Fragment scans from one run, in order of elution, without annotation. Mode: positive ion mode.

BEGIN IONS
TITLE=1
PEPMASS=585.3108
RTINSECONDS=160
185.0454 12
215.1148 13
217.0219 10
412.8387 11
414.3023 15
428.9717 11
439.7809 12
458.9372 14
486.8209 13
501.4261 12
506.7746 11
517.7317 12
523.2679 21
585.3112 100
END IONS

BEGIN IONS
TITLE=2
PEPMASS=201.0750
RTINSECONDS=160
140.9586 5
141.9560 6
143.1090 2
176.9833 7
177.9856 6
184.9688 12
201.0731 100
END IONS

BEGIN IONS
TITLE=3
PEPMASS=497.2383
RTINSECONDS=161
272.1521 1
309.1901 1
332.3790 1
334.8128 2
384.9069 1
386.6859 1
390.8152 1
406.0009 1
406.1884 1
422.5014 1
451.4862 1
468.7315 1
495.2402 2
497.2361 100
END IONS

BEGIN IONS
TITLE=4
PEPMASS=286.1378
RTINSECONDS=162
108.0408 14
128.0795 17
156.0131 31
161.0656 27
163.0255 13
189.0415 19
189.0765 18
194.0535 18
212.8600 21
218.9358 9
219.0532 14
264.1291 16
270.9179 14
286.1386 100
END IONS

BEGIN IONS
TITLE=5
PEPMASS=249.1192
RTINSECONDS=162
161.0679 3
174.0808 1
183.0781 4
189.0434 4
196.0859 3
200.0845 1
205.0935 9
207.0527 2
208.0580 1
227.1050 17
228.1089 3
229.0955 1
233.0695 5
249.1174 100
END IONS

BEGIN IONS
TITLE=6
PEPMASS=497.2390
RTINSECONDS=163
219.1019 3
251.1279 2
360.8635 2
368.3692 2
419.9963 2
437.2268 2
438.1356 2
446.6573 2
451.8284 2
458.9107 2
462.8611 2
468.8542 1
495.2404 9
497.2357 100
END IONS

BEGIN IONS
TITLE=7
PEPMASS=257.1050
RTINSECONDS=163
138.9713 22
147.0341 46
159.0885 24
182.0550 51
204.0194 27
235.0902 100
239.1461 73
249.0438 29
255.1241 36
END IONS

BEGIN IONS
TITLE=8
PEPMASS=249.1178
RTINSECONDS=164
107.0482 6
147.0202 5
161.1002 6
170.0725 6
187.0773 6
188.0918 5
202.0596 6
205.0171 5
217.0842 7
221.9210 6
227.1068 18
228.0609 5
238.0421 8
249.1149 100
END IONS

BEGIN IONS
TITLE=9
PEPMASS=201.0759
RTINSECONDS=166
83.0992 9
109.0642 7
141.9605 5
143.1077 5
156.0440 11
158.0141 7
166.9580 6
177.9798 6
180.0089 9
182.9789 6
185.0311 5
185.9718 10
193.0838 9
201.0733 100
END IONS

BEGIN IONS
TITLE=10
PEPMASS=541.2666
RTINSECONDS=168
155.0820 3
350.8712 2
384.1183 3
410.9738 3
462.4789 3
476.8900 4
481.3266 2
498.4922 8
499.0014 3
507.5050 8
528.5103 3
539.2645 12
539.3143 2
541.2625 100
END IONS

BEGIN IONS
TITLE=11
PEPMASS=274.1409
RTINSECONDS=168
129.0529 16
134.0886 12
140.0681 12
149.0340 9
171.1220 14
193.0620 17
201.0857 15
202.9583 11
213.1457 10
215.0146 12
220.1136 14
236.9586 12
257.2804 12
274.1370 100
END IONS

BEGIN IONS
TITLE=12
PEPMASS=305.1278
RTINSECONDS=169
111.1215 11
127.0366 9
175.0445 12
189.0425 8
207.0656 9
234.0714 11
260.9186 8
269.9292 13
273.1193 10
277.1102 10
282.1229 100
283.1249 13
303.1113 15
303.2895 9
END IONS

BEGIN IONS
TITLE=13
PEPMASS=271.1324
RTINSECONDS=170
112.0382 16
198.1418 27
200.1679 17
205.0895 19
216.9412 15
229.9947 13
230.9257 24
234.9551 30
235.9509 31
236.9458 13
237.1843 13
252.9585 23
253.9651 26
271.1340 100
END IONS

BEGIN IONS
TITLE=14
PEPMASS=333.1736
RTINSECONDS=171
219.0807 66
227.0626 95
227.1212 100
239.8714 67
250.0960 87
262.1306 58
303.0964 75
304.8987 65
307.1377 72
312.1039 87
313.9371 89
320.0702 92
323.9986 92
331.1920 68
END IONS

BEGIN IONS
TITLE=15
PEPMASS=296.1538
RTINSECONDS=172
111.0394 3
131.0757 4
154.0550 2
184.1072 2
189.0791 3
193.0599 2
265.0802 3
265.1021 2
272.1320 4
277.0628 3
282.9341 2
285.1931 3
294.1504 11
296.1527 100
END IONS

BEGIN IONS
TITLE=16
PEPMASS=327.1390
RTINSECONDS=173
137.0133 11
181.0473 12
189.0465 18
207.0557 16
233.0681 36
251.0779 21
261.1270 11
277.0967 39
299.0898 19
304.1311 100
305.1370 21
321.1200 21
324.1306 12
327.1409 11
END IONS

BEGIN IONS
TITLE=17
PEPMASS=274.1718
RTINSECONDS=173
89.0604 21
89.0796 18
102.0686 18
133.0876 71
133.1159 21
164.1063 19
177.1122 100
178.1193 17
222.1462 14
234.9498 20
239.1431 21
252.1538 23
252.9735 16
261.9092 14
END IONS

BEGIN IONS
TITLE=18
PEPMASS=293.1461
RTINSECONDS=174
89.0587 6
159.0657 3
166.0901 6
183.0818 4
189.0410 3
196.0821 3
207.0563 3
218.1001 9
233.0702 5
251.0781 8
271.1312 17
272.1301 4
277.0957 4
293.1457 100
END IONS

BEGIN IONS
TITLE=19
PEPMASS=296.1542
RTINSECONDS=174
89.0593 11
114.1375 6
143.0028 7
167.1041 9
175.0504 6
202.1075 5
204.8049 14
239.9329 7
242.1125 7
249.1152 7
261.8257 8
284.0616 8
294.1390 9
296.1532 100
END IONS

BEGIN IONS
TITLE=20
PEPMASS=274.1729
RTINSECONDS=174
89.0583 57
133.0835 40
198.9295 31
199.0248 49
231.0556 43
234.9503 100
236.9532 29
255.0473 43
255.1790 49
256.9010 30
272.1553 38
END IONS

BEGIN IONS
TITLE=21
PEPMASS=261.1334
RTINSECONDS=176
99.0433 7
128.9613 7
189.1079 6
218.0910 9
219.0546 5
238.9130 8
259.3144 2
261.1326 100
END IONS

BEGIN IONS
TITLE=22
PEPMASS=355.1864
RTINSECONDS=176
189.0488 37
227.0496 22
230.1247 34
233.1387 34
240.8954 22
253.1212 20
254.8765 24
292.8938 34
295.1479 20
303.1875 23
316.0585 26
326.9164 20
353.1742 22
355.1894 100
END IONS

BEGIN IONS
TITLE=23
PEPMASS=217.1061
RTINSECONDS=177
153.0960 1
180.9499 5
191.0604 11
192.9987 8
207.9801 5
217.1040 100
END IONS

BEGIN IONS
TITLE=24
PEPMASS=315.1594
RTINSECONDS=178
89.0614 3
133.0867 3
177.1143 6
182.0521 3
182.9374 3
206.7704 2
207.0594 2
218.1010 3
233.0722 4
240.1126 3
241.1145 3
307.1735 3
307.6780 4
315.1574 100
END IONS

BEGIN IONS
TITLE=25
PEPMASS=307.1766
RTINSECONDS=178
89.0608 94
95.0858 31
133.0875 48
177.1125 52
194.0562 41
194.0758 41
219.0853 34
220.9776 35
244.9303 37
245.1470 37
254.1390 38
267.0077 29
284.1742 47
305.1522 100
END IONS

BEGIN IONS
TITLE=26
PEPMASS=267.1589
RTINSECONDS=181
115.0901 11
190.0403 11
194.9074 22
209.0688 5
219.0503 23
227.0378 16
243.9709 13
249.0086 16
250.0408 16
250.9373 17
251.0037 17
251.0925 17
265.1416 19
267.1622 100
END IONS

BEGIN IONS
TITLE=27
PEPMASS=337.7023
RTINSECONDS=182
133.0871 44
144.0736 26
218.1012 32
232.1306 45
233.0702 42
248.1045 32
271.1330 31
273.9218 31
277.0950 71
297.1076 35
303.1120 26
315.1555 42
320.0788 33
329.1880 100
END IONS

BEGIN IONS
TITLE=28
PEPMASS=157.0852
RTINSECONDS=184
95.0850 11
102.9685 2
120.9607 2
120.9813 3
123.0792 4
125.1254 4
137.9731 3
139.0755 3
142.9821 2
157.0839 100
END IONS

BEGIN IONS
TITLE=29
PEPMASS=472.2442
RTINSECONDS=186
189.0419 6
217.1108 9
223.0677 7
261.1351 7
311.8914 7
349.1819 9
361.6786 6
413.2015 6
414.1848 6
431.6729 6
437.2562 6
469.2297 7
469.7314 27
472.2396 100
END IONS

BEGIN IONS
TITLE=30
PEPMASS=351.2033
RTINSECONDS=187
89.0616 100
91.0779 34
101.0635 26
132.0892 28
133.0836 54
144.0746 28
166.0923 27
177.1133 40
188.1063 41
210.1134 30
212.9187 26
244.9054 28
283.1689 43
349.1805 26
END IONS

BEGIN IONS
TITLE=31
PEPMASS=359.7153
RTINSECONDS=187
89.0622 78
133.0860 89
135.1016 51
179.0422 56
207.0564 51
227.0547 73
232.1274 100
240.1107 76
245.0753 51
263.0812 100
277.0201 52
281.1049 59
339.9937 80
351.2039 79
END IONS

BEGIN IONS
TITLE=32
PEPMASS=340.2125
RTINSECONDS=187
89.0750 34
133.0904 35
168.1116 67
177.1143 34
182.0635 33
211.0413 33
220.1687 33
221.1379 42
226.1085 53
233.0809 39
265.1587 36
268.9967 36
305.2409 51
338.1136 100
END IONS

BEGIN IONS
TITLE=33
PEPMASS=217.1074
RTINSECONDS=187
125.0949 12
157.0875 12
165.0222 4
173.0565 7
173.0796 8
181.9855 5
193.0378 5
198.0422 8
198.9556 5
205.9735 8
207.0746 9
215.0311 6
217.1046 100
END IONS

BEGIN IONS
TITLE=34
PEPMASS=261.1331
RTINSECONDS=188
161.0625 10
170.1134 3
174.0684 4
191.0241 4
205.0127 4
206.0763 6
207.0551 5
227.0594 7
231.9902 5
232.8197 4
245.0641 7
253.2695 6
259.1205 6
261.1312 100
END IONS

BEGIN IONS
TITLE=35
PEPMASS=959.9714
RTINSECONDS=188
107.0454 45
154.0539 50
259.1177 39
286.9838 48
501.4322 33
635.4319 46
655.3236 32
685.6939 31
858.6264 43
867.5999 52
875.0806 49
895.3165 100
941.1671 37
957.9986 40
END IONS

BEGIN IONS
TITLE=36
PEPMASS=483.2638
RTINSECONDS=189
95.0823 8
157.0833 10
163.1010 7
177.1159 11
239.1460 10
241.1073 10
278.1571 14
296.1461 15
324.1452 52
325.1511 19
349.1850 11
350.1810 9
393.1998 11
481.2539 100
END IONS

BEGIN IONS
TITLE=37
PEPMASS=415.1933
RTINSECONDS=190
207.0589 14
233.0782 20
251.0815 23
277.0978 13
303.1135 16
326.1476 12
368.8751 15
370.1711 20
381.1881 12
381.6947 24
382.2337 11
384.2108 23
392.1898 100
392.6870 36
END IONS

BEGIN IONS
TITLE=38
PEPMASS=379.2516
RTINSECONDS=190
89.0602 85
133.0844 80
177.1134 100
210.1198 26
217.1037 27
218.1022 26
233.1151 29
243.1737 25
261.8766 29
277.0942 31
348.1053 27
358.0967 26
359.1926 46
373.7187 27
END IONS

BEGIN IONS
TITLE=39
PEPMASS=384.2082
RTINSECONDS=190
133.0833 5
186.0502 5
254.0624 5
277.1603 4
298.1672 5
322.1505 5
323.2102 4
336.8703 4
367.8132 5
368.8872 4
374.2088 10
381.7025 7
382.1988 7
384.2050 100
END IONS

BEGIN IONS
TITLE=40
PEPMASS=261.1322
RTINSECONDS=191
173.0935 6
178.9327 5
189.0514 4
199.9976 6
219.0556 6
221.1065 8
221.9733 6
227.1170 4
233.0748 5
248.9432 8
261.1324 100
END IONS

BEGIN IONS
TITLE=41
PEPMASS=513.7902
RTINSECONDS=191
153.0544 41
217.1038 73
233.0668 42
256.1775 47
261.1242 41
285.1430 35
305.1203 35
305.1638 53
349.1865 52
393.2101 100
437.2262 63
480.2624 42
481.2588 35
489.2618 36
END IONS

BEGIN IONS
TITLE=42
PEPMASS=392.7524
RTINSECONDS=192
89.0599 100
102.0675 10
131.0710 8
133.0864 96
166.0906 12
177.1131 44
221.1378 42
243.1495 14
265.1671 10
271.1561 8
283.1762 24
309.1945 9
384.2411 11
384.7404 14
END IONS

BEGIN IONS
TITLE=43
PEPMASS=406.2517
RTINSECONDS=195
89.0601 74
90.0631 4
117.0914 6
131.0729 7
133.0864 100
134.0906 12
155.0982 11
177.1131 62
195.1195 6
199.1243 16
221.1381 17
265.1676 6
283.1748 12
327.2010 9
END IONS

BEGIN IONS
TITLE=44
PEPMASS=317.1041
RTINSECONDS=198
149.0600 14
154.0132 13
158.0464 16
185.9038 16
199.0954 10
201.0323 14
212.0786 10
252.1256 15
254.1395 33
297.1179 10
298.1302 100
298.1761 22
300.1350 12
310.1008 32
END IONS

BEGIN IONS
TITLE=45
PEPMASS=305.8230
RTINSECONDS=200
80.9463 11
174.0725 10
196.0882 28
209.0701 13
217.0480 10
225.0644 10
233.0720 10
242.9430 10
249.1088 14
251.0893 10
293.1527 17
302.7571 10
304.1422 10
305.8189 100
END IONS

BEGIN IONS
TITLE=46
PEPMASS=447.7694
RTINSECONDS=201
89.0599 56
131.0710 5
133.0867 100
155.0993 11
175.0957 8
177.1127 65
199.1278 5
221.1378 19
239.1493 9
243.1532 9
265.1656 4
283.1796 7
327.2054 10
439.2461 5
END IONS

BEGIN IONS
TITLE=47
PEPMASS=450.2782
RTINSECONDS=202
89.0596 42
107.0711 5
117.0921 5
124.0790 6
133.0865 100
134.0896 8
164.1052 8
177.1127 53
199.1278 11
221.1380 12
239.1493 6
265.1611 6
283.1762 9
327.2021 7
END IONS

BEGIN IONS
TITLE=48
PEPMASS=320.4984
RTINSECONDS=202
133.0862 39
174.0717 36
196.0887 35
207.0526 65
227.1050 22
233.0714 100
240.1142 46
241.9417 23
251.0875 35
262.1229 90
271.1392 57
271.8850 24
277.0948 70
279.1032 23
END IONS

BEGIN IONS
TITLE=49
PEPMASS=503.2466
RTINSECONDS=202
233.0668 25
251.0782 36
303.1116 13
321.1233 16
326.1496 13
348.1523 15
436.2180 15
458.2231 13
469.2452 51
469.7586 37
472.2574 32
480.2458 100
480.7419 64
481.2388 23
END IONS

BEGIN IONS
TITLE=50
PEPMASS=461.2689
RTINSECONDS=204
89.0599 34
133.0856 74
134.0896 30
146.9992 32
177.1160 41
188.1017 42
262.9025 43
265.1620 44
273.0881 36
283.1762 100
354.0760 30
414.6992 38
419.2356 30
443.8744 39
END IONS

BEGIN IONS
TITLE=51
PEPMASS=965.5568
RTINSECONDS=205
133.0836 3
169.9907 2
176.1003 2
177.1075 2
544.7596 2
702.9659 4
711.3051 2
716.4152 2
766.8427 2
769.9687 1
813.9418 2
835.2864 2
961.6304 2
965.5532 100
END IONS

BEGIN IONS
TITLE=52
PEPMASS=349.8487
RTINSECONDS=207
189.0422 6
207.0542 6
218.1010 4
233.0689 17
240.1117 10
249.1159 4
251.0755 6
262.1272 8
274.0783 5
277.0962 11
284.1395 3
293.1449 3
305.0943 4
349.8461 100
END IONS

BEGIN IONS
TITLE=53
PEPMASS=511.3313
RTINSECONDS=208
89.0613 55
133.0848 74
175.0947 25
177.1130 100
188.1023 35
221.1373 34
232.1305 30
277.0985 22
283.1783 30
327.2027 29
498.4894 25
503.3228 25
505.2948 63
505.8037 33
END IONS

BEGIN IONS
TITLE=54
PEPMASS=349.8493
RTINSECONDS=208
89.0592 66
124.0833 17
129.0552 12
133.0868 100
177.1127 25
218.1100 13
221.1346 31
233.0694 15
239.9599 11
249.1168 17
262.1133 13
283.1767 11
284.1787 14
349.8448 45
END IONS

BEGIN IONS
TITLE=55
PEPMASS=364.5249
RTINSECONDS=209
89.0600 55
133.0850 41
174.0742 55
177.1079 37
189.0395 67
207.0552 72
218.0983 36
233.0693 89
234.0777 48
240.1104 39
251.0841 88
277.1008 100
303.1140 45
321.1218 61
END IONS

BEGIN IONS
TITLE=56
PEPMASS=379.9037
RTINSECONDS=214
89.0600 100
124.0837 18
133.0854 62
134.0893 12
175.0999 22
177.1137 36
221.1383 18
265.1643 15
283.1793 13
284.1837 12
309.1920 12
327.2029 13
336.8745 9
361.9140 10
END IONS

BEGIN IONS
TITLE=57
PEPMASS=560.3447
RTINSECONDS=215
87.0465 15
89.0600 100
117.0882 20
124.0826 9
133.0867 99
175.1027 8
177.1129 87
199.1288 13
221.1416 25
265.1614 22
327.2043 8
415.2960 8
478.3364 8
545.3494 8
END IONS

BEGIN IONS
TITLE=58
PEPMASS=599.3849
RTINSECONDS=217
89.0599 30
133.0858 100
134.0890 12
144.0774 12
177.1117 64
221.1427 11
239.1503 12
254.1475 13
277.0965 14
590.8725 16
591.3637 11
593.3401 39
593.8511 20
599.3865 51
END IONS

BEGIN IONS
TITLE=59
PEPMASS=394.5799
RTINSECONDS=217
89.0609 72
102.0663 20
124.0792 18
133.0844 100
149.0270 19
166.1699 24
177.1107 55
188.1069 27
221.1400 28
239.1508 33
261.1334 18
283.1784 26
321.6530 22
357.2126 19
END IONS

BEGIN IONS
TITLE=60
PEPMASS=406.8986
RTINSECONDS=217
89.0595 84
102.0684 10
107.0705 6
124.0817 6
131.0704 10
133.0864 100
146.0930 8
155.0995 19
177.1123 65
221.1388 17
239.1485 8
283.1750 15
327.2019 15
371.2309 7
END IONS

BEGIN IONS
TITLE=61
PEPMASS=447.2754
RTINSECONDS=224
89.0598 65
102.0651 6
111.0768 12
115.0719 6
133.0855 100
146.0962 11
164.1039 14
175.0943 11
177.1127 75
221.1432 10
265.1633 6
283.1741 17
284.1877 6
327.2039 7
END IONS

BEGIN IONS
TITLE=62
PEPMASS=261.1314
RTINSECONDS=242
199.0252 4
220.0688 6
228.9308 4
231.9447 4
237.0596 7
261.1310 100
END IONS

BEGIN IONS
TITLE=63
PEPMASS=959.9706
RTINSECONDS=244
99.0464 31
331.2493 22
387.1781 26
446.0533 32
497.0277 23
556.0655 28
579.8529 24
609.1986 25
655.3198 24
790.4022 27
821.1271 30
853.1229 28
874.7213 23
959.9662 100
END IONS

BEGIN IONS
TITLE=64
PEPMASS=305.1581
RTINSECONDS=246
115.0749 20
151.0309 13
175.8379 4
181.0391 10
199.0534 21
204.8792 30
224.9668 14
269.9280 29
270.9792 17
273.9182 18
303.1404 10
305.1559 100
END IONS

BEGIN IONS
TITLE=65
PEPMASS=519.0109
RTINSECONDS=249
89.0620 38
103.0762 43
117.0908 52
131.0720 48
207.0526 56
245.1387 38
390.3566 56
451.4905 49
451.5100 53
498.4928 100
498.9816 43
499.4854 39
507.4968 89
510.2505 40
END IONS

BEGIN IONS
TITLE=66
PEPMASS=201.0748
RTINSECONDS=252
145.0634 3
164.9683 16
176.9783 12
201.0751 100
END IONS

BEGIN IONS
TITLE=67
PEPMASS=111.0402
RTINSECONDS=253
74.9274 3
79.0179 24
79.8876 6
90.0216 18
96.0130 27
97.0295 100
99.0143 23
100.0329 21
103.0987 9
END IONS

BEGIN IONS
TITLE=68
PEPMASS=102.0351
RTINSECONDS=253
79.0189 39
84.9603 48
88.0219 100
91.0285 29
97.0265 34
100.0249 28
END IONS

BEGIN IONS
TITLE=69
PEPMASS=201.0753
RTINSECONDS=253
165.1371 6
174.1214 8
184.9737 17
201.0734 100
END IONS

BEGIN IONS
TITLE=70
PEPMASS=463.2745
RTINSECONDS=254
88.0404 12
103.0770 18
117.0934 12
133.0855 28
133.1088 20
173.1029 12
177.1107 21
204.7719 12
262.0837 12
381.1969 14
408.1867 12
428.8617 17
460.7491 14
463.2736 100
END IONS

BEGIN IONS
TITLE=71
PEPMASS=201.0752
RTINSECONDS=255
101.9824 10
174.9680 9
178.9921 7
182.9797 9
183.1485 33
201.0748 100
END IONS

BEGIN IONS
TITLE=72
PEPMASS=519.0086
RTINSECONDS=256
87.0654 32
133.0843 39
181.0543 32
189.1044 33
253.1763 42
333.1892 40
349.1808 41
350.9544 49
404.9977 34
498.4928 92
500.3718 34
502.6605 35
507.5087 100
507.7085 42
END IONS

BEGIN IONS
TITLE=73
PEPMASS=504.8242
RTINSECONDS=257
89.0595 84
117.0943 72
121.0675 35
133.0876 100
147.0987 58
162.1201 38
168.0958 34
177.1111 45
268.1764 43
280.0681 36
378.6663 36
409.3846 36
486.9412 43
503.3034 41
END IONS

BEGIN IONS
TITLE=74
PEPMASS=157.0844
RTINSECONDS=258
120.9815 19
157.0845 100
END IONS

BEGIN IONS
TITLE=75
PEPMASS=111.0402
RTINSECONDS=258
79.0183 53
88.0262 62
88.0595 14
92.9819 42
96.0095 100
97.0282 43
100.0333 55
108.0154 69
END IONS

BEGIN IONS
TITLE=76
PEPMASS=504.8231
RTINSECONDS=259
87.0581 39
103.0748 100
121.0889 47
133.0876 61
139.0527 39
177.1168 51
209.1323 42
242.0951 40
250.1677 40
283.1791 97
353.8640 48
427.3409 41
486.2609 41
498.5020 50
END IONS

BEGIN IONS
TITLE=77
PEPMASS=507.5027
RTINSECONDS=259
89.0624 24
103.0815 23
133.0866 28
163.0767 24
167.1176 23
177.1141 41
294.9244 24
322.8835 22
413.8777 22
447.2501 25
498.4926 46
504.8170 28
505.2894 26
507.5011 100
END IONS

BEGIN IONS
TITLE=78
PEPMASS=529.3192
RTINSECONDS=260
104.1036 44
133.0852 100
171.1028 47
241.1998 48
259.9397 50
282.8959 49
296.8746 53
327.1998 65
353.2394 50
438.8378 64
460.2818 48
475.2491 49
498.4908 44
507.5002 80
END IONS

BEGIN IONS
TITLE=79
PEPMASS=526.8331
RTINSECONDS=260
103.0757 100
107.0708 26
147.1889 26
152.0586 27
184.1217 37
217.1316 40
301.1660 23
354.1423 25
396.4786 28
432.8732 23
434.3141 27
508.3208 28
521.4279 36
526.8322 38
END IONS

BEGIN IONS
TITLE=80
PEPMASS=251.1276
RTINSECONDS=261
203.9138 12
214.1255 34
225.0648 15
227.9628 14
229.9966 18
234.9449 69
235.0981 18
248.0132 13
251.1284 100
END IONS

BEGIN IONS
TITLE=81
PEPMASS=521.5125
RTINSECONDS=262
103.0704 15
233.0732 15
272.8853 16
321.9388 19
345.8053 20
426.8381 27
438.1999 19
451.9793 15
498.4917 28
507.4969 100
509.9966 16
516.5112 27
519.1114 14
519.2932 15
END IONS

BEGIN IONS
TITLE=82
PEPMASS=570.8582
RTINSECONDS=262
89.0610 90
103.0739 73
117.0905 40
147.1030 100
177.1132 43
259.0387 48
287.1565 43
362.9704 44
366.8692 46
449.1221 42
490.7824 41
516.2225 52
517.0728 44
570.8610 85
END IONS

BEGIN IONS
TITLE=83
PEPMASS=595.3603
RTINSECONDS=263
103.0733 100
117.0904 93
193.1441 35
205.1441 36
299.1940 33
303.1150 53
312.6817 36
508.7837 32
528.1527 35
547.0149 37
557.2842 45
569.2931 46
592.3473 46
593.6777 32
END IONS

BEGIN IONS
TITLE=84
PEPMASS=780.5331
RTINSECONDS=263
87.0485 18
103.0735 22
107.0478 11
215.1456 11
216.1344 13
307.2026 12
377.2079 14
412.1745 18
430.1209 16
463.6858 12
670.2290 14
704.6904 12
778.5565 11
780.5231 100
END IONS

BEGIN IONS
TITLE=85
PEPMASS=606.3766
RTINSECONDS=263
103.0765 45
133.0858 100
147.1025 52
191.1253 32
202.1179 53
207.0508 28
231.1437 38
261.1502 34
266.2113 28
370.2297 25
386.2152 26
489.3179 31
573.3220 25
575.2081 23
END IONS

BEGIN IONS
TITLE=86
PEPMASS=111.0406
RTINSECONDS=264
79.0172 14
87.0054 36
88.0241 100
96.0102 15
97.0294 23
99.0140 23
100.0338 13
END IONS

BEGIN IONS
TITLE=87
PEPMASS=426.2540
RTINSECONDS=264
103.0749 31
117.0927 9
118.1011 12
133.0900 20
164.0378 9
165.1019 9
285.1648 9
289.9211 10
309.2481 9
316.8434 9
345.1842 8
359.1984 8
384.0339 11
426.2477 100
END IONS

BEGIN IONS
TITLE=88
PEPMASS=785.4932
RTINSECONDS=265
168.0998 5
217.0460 5
471.3507 6
477.0655 6
528.8378 5
595.5507 5
602.3625 5
659.0755 6
664.7343 6
686.8197 5
706.0841 5
779.9968 8
782.5460 9
785.4888 100
END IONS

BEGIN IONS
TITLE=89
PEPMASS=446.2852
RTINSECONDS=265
95.0160 17
103.0772 100
117.0915 28
119.0826 18
135.0945 19
147.1152 17
156.0750 34
177.1149 18
180.1037 27
191.1288 28
205.1473 23
221.1416 26
335.8492 17
446.2807 25
END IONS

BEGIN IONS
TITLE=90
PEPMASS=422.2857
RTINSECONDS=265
89.0624 64
117.0892 100
118.0958 83
125.0570 40
133.0855 82
137.1231 37
147.0988 40
150.1208 46
270.1454 48
305.0391 47
343.1907 66
369.2472 37
402.2651 38
403.2031 56
END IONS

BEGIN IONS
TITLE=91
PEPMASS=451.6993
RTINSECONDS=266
107.0882 10
186.9960 13
189.0061 11
205.0035 11
232.9932 29
275.0063 12
409.0316 10
431.1981 19
433.1800 12
440.1886 100
440.6924 55
441.1996 15
442.1761 14
449.2627 16
END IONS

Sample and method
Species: Homo sapiens
Instrument: maXis
Preparation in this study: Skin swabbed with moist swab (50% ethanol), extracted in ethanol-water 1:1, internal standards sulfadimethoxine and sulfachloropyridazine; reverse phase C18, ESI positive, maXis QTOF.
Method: C18 reverse phase, ESI positive, maXis
Extract: ethanol-water 1:1
Material: facial skin swab
Clinical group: healthy
Title: Shiseido skin samples
Accession: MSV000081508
